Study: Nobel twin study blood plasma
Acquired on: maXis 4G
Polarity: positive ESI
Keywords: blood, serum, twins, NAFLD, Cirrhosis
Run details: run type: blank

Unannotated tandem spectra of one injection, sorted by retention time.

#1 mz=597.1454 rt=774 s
191.0022  16
211.8124  19
217.0721  17
225.0417  30
250.9773  14
254.1048  17
263.1231  19
266.9924  14
279.0533  17
281.0426  14
285.0152  14
287.0088  14
297.2827  14
299.0630  79
301.1373  15
309.8358  15
324.9720  18
355.0723  39
356.0709  30
357.0629  21
419.0005  14
429.2345  16
489.0740  16
593.3243  14
595.3168  34
595.5709  21
595.6013  15
597.1453  100

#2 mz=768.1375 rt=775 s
124.9982  12
155.1277  2
179.0017  2
184.0735  100
185.0781  5
187.1174  2
213.0113  3
225.0435  3
251.0933  3
253.0830  3
285.0048  3
297.0418  2
299.0599  3
325.1029  2
439.1642  3
503.1175  3
540.1818  3
563.5379  2
625.4926  3
764.5901  3
766.1761  3
768.1396  17

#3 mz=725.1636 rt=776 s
147.0642  12
149.0423  20
167.0574  25
168.0570  6
207.0304  7
225.0446  10
239.0962  35
265.0219  9
281.0503  20
282.0546  6
283.0348  10
285.0125  7
299.0612  100
300.0630  31
301.0628  12
326.9660  8
344.9759  14
355.0703  16
359.0281  27
360.0260  11
415.0351  9
416.0430  7
429.0870  31
430.0932  9
431.0893  8
503.1073  25
504.1019  6
505.1056  14

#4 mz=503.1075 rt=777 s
99.0198  6
149.0467  10
165.0594  7
166.9119  5
167.0543  25
225.0394  8
239.0818  6
241.0902  11
266.0222  8
281.0510  15
297.1294  7
299.0196  7
299.0619  100
300.0591  37
301.0576  14
302.0595  6
326.9646  6
344.9773  9
359.0305  11
360.2199  9
361.0349  7
371.1868  7
415.0298  18
416.0410  7
418.9957  7
478.7976  6
501.2269  6
501.3672  12

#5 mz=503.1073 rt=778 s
146.9768  9
149.0461  23
167.0555  53
209.0205  7
214.1054  6
221.0834  9
228.9159  8
239.0933  14
248.9892  17
265.0176  14
266.0110  10
267.0015  10
277.1412  7
281.0516  14
283.0299  7
299.0608  100
300.0652  22
326.9629  9
344.9728  18
346.9681  10
347.9656  7
359.0293  23
415.0236  8
416.0400  9
417.0211  6
419.7577  7
501.2892  10
501.3609  7

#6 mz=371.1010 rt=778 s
91.0578  20
149.0446  6
167.0590  6
169.0350  6
248.9909  6
250.9679  10
251.9691  7
266.0176  6
266.9989  28
268.9775  20
269.9753  4
281.0491  16
282.0614  4
283.0355  6
284.0531  4
285.0095  63
286.0060  21
287.0010  7
299.0626  22
300.0657  6
301.0598  5
303.0158  13
304.0260  5
355.0722  100
356.0711  34
357.0665  17
358.0662  8
371.1057  18

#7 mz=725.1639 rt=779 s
147.0681  13
149.0449  22
167.0549  25
168.0553  6
221.0864  6
225.0424  6
239.0965  24
281.0508  29
282.0457  8
283.0294  6
299.0622  100
300.0596  39
301.0597  23
326.9624  6
341.0227  9
344.9796  7
355.0727  19
359.0295  22
360.0265  11
361.0264  7
415.0380  14
416.0398  7
429.0871  29
430.0901  12
431.0911  8
503.1069  41
504.1046  22
505.1070  11

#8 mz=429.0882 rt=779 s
91.0567  15
97.0643  11
102.0668  11
116.0686  11
137.0637  12
173.1139  11
184.0742  12
200.8508  10
203.1242  11
207.0328  18
223.0646  78
224.0567  9
225.0411  100
226.0430  34
227.0339  19
260.0240  9
297.0414  11
329.9659  9
344.9685  13
354.0132  10
359.0300  47
359.4041  10
409.2863  12
415.0546  13
418.9930  10
427.2509  11
427.3006  24
429.0873  21

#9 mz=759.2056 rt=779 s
125.0005  7
147.0667  3
149.0451  7
167.0540  14
184.0735  100
223.0632  6
225.0413  9
239.0933  9
266.9967  5
281.0508  9
285.0096  8
299.0628  24
300.0611  11
301.0563  7
344.9791  4
355.0721  13
356.0717  7
357.0685  4
359.0303  11
360.0277  5
371.1046  5
429.0885  14
430.0918  7
431.0891  5
445.1184  4
503.1117  11
504.1052  7
505.1049  5

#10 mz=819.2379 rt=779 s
149.0457  24
167.0556  28
184.0736  68
223.0632  52
225.0436  37
239.0956  17
267.0004  24
281.0526  22
285.0092  43
286.0085  15
297.0816  34
299.0616  98
300.0604  30
301.0593  20
341.0222  14
355.0706  100
356.0698  36
357.0685  17
359.0289  55
371.1018  97
372.1037  48
373.1015  18
429.0887  46
445.1191  40
446.1217  19
503.1074  52
504.1066  21
505.1058  24

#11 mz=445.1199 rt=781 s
86.0982  4
91.0608  3
147.0650  5
149.0465  11
167.0557  22
190.9982  6
207.0317  13
209.0110  6
223.0619  27
225.0442  37
227.0273  7
266.9983  3
299.0607  5
324.9847  4
325.9888  4
341.0184  7
342.0156  4
342.9977  4
355.0717  4
359.0295  100
360.0280  23
361.0296  12
362.0264  4
429.0896  41
430.0896  25
431.0833  8
443.2176  3
445.1168  4

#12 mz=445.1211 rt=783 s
91.0557  8
97.0607  6
101.0690  8
115.0806  8
135.1170  6
149.0440  35
156.9788  7
165.0757  9
167.0552  16
209.0109  7
223.0636  29
225.0415  38
227.0333  15
268.9730  6
324.9859  15
341.0130  11
343.0137  12
355.0631  7
359.0266  100
360.0258  12
361.0305  17
429.0865  33
430.0846  10
431.0883  10
442.3330  8
443.2979  22
443.3292  16
445.1159  8
